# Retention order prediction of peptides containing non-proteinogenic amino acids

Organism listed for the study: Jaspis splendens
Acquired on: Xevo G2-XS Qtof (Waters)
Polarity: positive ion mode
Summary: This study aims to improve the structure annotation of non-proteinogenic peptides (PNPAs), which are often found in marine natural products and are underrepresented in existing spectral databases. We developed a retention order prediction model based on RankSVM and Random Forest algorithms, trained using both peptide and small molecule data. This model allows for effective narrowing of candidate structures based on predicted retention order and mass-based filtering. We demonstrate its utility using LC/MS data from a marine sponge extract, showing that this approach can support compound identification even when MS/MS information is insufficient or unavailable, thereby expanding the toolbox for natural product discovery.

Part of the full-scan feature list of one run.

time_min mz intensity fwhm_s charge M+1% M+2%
9.63 1552.929 3.1e2 1 - - -
9.63 341.282 6.0e2 3 - - -
9.63 589.434 5.7e2 1 - - -
9.63 786.495 2.9e2 1 - - -
9.63 433.733 2.8e2 1 - - -
9.64 432.722 6.2e2 2 - - -
9.64 1534.282 5.1e2 1 - - -
9.64 1070.237 3.8e2 1 - - -
9.64 423.736 2.6e2 1 - - -
9.64 352.299 2.6e2 1 - - -
9.64 351.304 6.1e2 1 - - -
9.64 569.420 5.6e2 1 - - -
9.64 777.459 4.0e2 1 - - -
9.64 790.499 2.8e2 1 - - -
9.64 271.239 2.7e2 1 - - -
9.64 285.264 2.7e2 1 - - -
9.64 123.113 2.6e2 3 - - -
9.64 885.760 5.1e2 1 - - -
9.64 149.130 3.7e2 1 - - -
9.64 163.145 2.8e2 1 - - -
9.64 1298.797 2.7e2 1 - - -
9.64 785.535 5.5e2 1 - - -
9.64 1092.585 4.4e2 1 - - -
9.64 1536.018 4.2e2 1 - - -
9.64 1298.148 4.0e2 1 - - -
9.64 399.036 3.9e2 3 - - -
9.65 1211.877 5.2e2 2 - - -
9.65 1562.963 4.9e2 1 - - -
9.65 1298.477 3.7e2 2 - - -
9.65 723.428 3.4e2 1 - - -
9.65 1297.441 3.0e2 1 - - -
9.65 412.212 5.4e2 2 - - -
9.65 930.563 4.9e2 2 - - -
9.65 191.188 4.8e2 1 - - -
9.65 787.479 3.2e2 1 - - -
9.65 205.195 2.6e2 1 - - -
9.65 1093.609 2.6e2 1 - - -
9.65 90.506 5.1e2 1 - - -
9.65 1563.938 4.3e2 1 - - -
9.65 1562.459 4.0e2 2 - - -
9.65 1178.214 2.6e2 1 2 225 -
9.65 1048.817 6.5e2 1 1 33 -
9.65 382.316 4.6e2 2 - - -
9.65 149.136 3.9e2 1 - - -
9.65 433.222 3.2e2 1 - - -
9.65 741.439 3.0e2 1 - - -
9.65 1298.122 2.8e2 1 - - -
9.66 543.360 3.1e2 1 - - -
9.66 777.441 3.1e2 3 - - -
9.66 161.135 2.6e2 1 - - -
9.66 100.510 5.7e2 1 - - -
9.66 589.436 3.5e2 1 - - -
9.66 401.041 2.6e2 1 - - -
9.66 423.716 4.4e2 1 2 48 -
9.66 90.510 4.2e2 1 - - -
9.66 589.443 3.1e2 1 - - -
9.67 1209.862 5.8e2 2 - - -
9.67 163.058 5.7e2 1 - - -
9.67 189.163 5.8e2 1 - - -
9.67 207.172 5.3e2 1 - - -
9.67 413.209 4.0e2 0 - - -
9.67 99.519 2.9e2 1 - - -
9.67 751.500 6.6e2 1 - - -
9.67 85.079 4.1e2 1 - - -
9.67 369.316 3.6e2 1 - - -
9.67 341.291 4.3e2 1 - - -
9.67 869.422 3.7e2 3 - - -
9.67 111.027 4.0e2 1 - - -
9.67 766.477 3.8e2 1 - - -
9.67 1047.814 3.5e2 1 - - -
9.67 149.131 2.9e2 2 - - -
9.67 787.442 4.3e2 1 - - -
9.68 423.721 5.3e2 1 - - -
9.68 1178.682 4.1e2 1 - - -
9.68 399.042 3.2e2 2 - - -
9.68 397.038 2.7e2 2 - - -
9.68 795.959 5.6e2 1 2 86 -
9.68 701.403 2.8e2 1 - - -
9.68 785.521 4.0e2 1 - - -
9.68 769.497 4.2e2 1 - - -
9.68 796.431 3.6e2 1 - - -
9.69 433.222 3.3e2 1 - - -
9.69 182.961 3.0e2 1 - - -
9.69 143.957 2.8e2 4 - - -
9.69 203.177 6.4e2 1 1 24 -
9.69 91.503 3.9e2 2 - - -
9.69 1210.884 3.2e2 1 - - -
9.69 427.382 2.7e2 1 - - -
9.70 90.510 5.4e2 1 - - -
9.70 341.282 3.8e2 1 - - -
9.70 784.505 3.7e2 1 - - -
9.70 409.371 4.5e2 1 - - -
9.70 785.535 3.5e2 1 - - -
9.70 409.380 5.1e2 1 - - -
9.71 139.988 3.0e2 1 - - -
9.71 217.194 5.6e2 1 - - -
9.71 409.358 3.8e2 1 - - -
9.71 423.716 3.4e2 1 - - -
9.71 182.962 3.4e2 1 - - -
9.71 99.519 3.0e2 1 - - -
9.71 255.238 2.7e2 1 - - -
9.71 399.317 3.7e2 1 1 34 -
9.71 382.319 3.5e2 1 - - -
9.71 369.315 2.9e2 1 - - -
9.71 203.177 3.3e2 2 - - -
9.72 404.711 3.9e2 1 - - -
9.72 182.966 3.5e2 1 - - -
9.72 85.074 3.2e2 1 - - -
9.72 221.087 3.1e2 1 - - -
9.73 207.176 2.7e2 1 - - -
9.73 423.725 2.6e2 1 - - -
9.73 100.510 5.5e2 1 - - -
9.73 184.984 2.6e2 1 - - -
9.73 443.384 5.0e2 1 - - -
9.73 404.707 4.0e2 1 - - -
9.73 587.414 3.8e2 1 - - -
9.74 399.325 3.9e2 1 - - -
9.74 382.314 2.9e2 1 - - -
9.74 115.964 3.1e2 2 - - -
9.74 767.498 5.7e2 1 1 47 -
9.74 99.518 5.6e2 1 - - -
9.75 143.960 3.6e2 1 - - -
9.75 408.372 4.9e2 1 - - -
9.75 91.506 4.0e2 2 - - -
9.75 404.192 4.1e2 1 - - -
9.75 404.700 3.3e2 1 - - -
9.76 115.964 3.3e2 2 - - -
9.76 85.076 3.2e2 1 - - -
9.76 403.706 2.7e2 1 - - -
9.77 85.073 3.4e2 1 - - -
9.77 404.199 4.1e2 1 - - -
9.77 141.983 2.7e2 1 - - -
9.78 112.018 5.7e2 1 - - -
9.79 85.072 2.7e2 1 - - -
9.79 99.520 2.7e2 1 - - -
9.79 100.511 5.9e2 3 - - -
9.79 116.105 3.0e2 2 - - -
9.81 112.015 3.7e2 0 - - -
9.81 139.995 4.3e2 0 - - -
9.81 85.075 3.6e2 1 - - -
9.81 427.363 2.9e2 1 - - -
9.82 326.687 4.2e2 2 - - -
9.82 91.503 3.4e2 4 - - -
9.82 611.329 2.7e2 1 - - -
9.83 249.179 3.8e2 2 - - -
9.83 428.352 3.0e2 1 - - -
9.83 411.364 4.9e2 1 - - -
9.84 91.511 3.5e2 1 - - -
9.84 261.179 2.6e2 0 - - -
9.84 247.225 2.9e2 0 - - -
9.84 249.185 6.2e2 2 - - -
9.84 207.175 5.5e2 1 - - -
9.84 261.189 3.3e2 1 - - -
9.85 112.027 2.9e2 1 - - -
9.85 457.368 3.3e2 1 - - -
9.85 521.830 3.9e2 2 - - -
9.85 411.346 3.9e2 3 - - -
9.85 208.183 3.0e2 1 - - -
9.85 411.354 4.4e2 2 - - -
9.85 335.276 4.3e2 3 - - -
9.85 611.321 2.8e2 1 - - -
9.86 247.230 3.4e2 1 - - -
9.86 100.509 3.8e2 0 - - -
9.86 428.362 4.2e2 2 - - -
9.86 457.348 3.3e2 1 - - -
9.86 99.519 3.3e2 2 - - -
9.86 391.338 3.2e2 1 - - -
9.87 182.960 4.8e2 2 - - -
9.87 85.075 3.4e2 2 - - -
9.87 522.336 2.6e2 2 - - -
9.87 411.362 6.0e2 3 - - -
9.87 206.163 5.3e2 5 - - -
9.87 522.329 3.6e2 2 2 66 -
9.87 946.727 2.7e2 3 - - -
9.87 457.355 4.7e2 3 - - -
9.87 475.360 2.7e2 2 - - -
9.89 111.520 2.9e2 2 - - -
9.89 327.677 3.4e2 2 - - -
9.90 391.338 4.3e2 2 - - -
9.90 247.227 4.2e2 1 - - -
9.90 203.176 3.4e2 1 - - -
9.90 111.027 4.3e2 1 - - -
9.90 543.341 3.8e2 2 - - -
9.90 945.729 3.1e2 3 - - -
9.90 611.334 3.0e2 3 - - -
9.91 737.495 3.7e2 0 1 37 -
9.91 99.509 4.8e2 1 - - -
9.91 327.689 3.3e2 1 - - -
9.91 439.352 3.3e2 1 - - -
9.91 946.713 3.3e2 1 - - -
9.91 616.322 2.8e2 1 - - -
9.91 187.149 3.3e2 1 - - -
9.91 90.511 4.4e2 1 - - -
9.91 428.356 3.4e2 2 - - -
9.92 99.517 6.2e2 1 - - -
9.92 457.364 5.4e2 1 - - -
9.92 85.079 3.3e2 0 - - -
9.92 391.337 3.2e2 1 - - -
9.92 349.297 3.9e2 1 - - -
9.92 1042.648 3.6e2 0 1 46 20
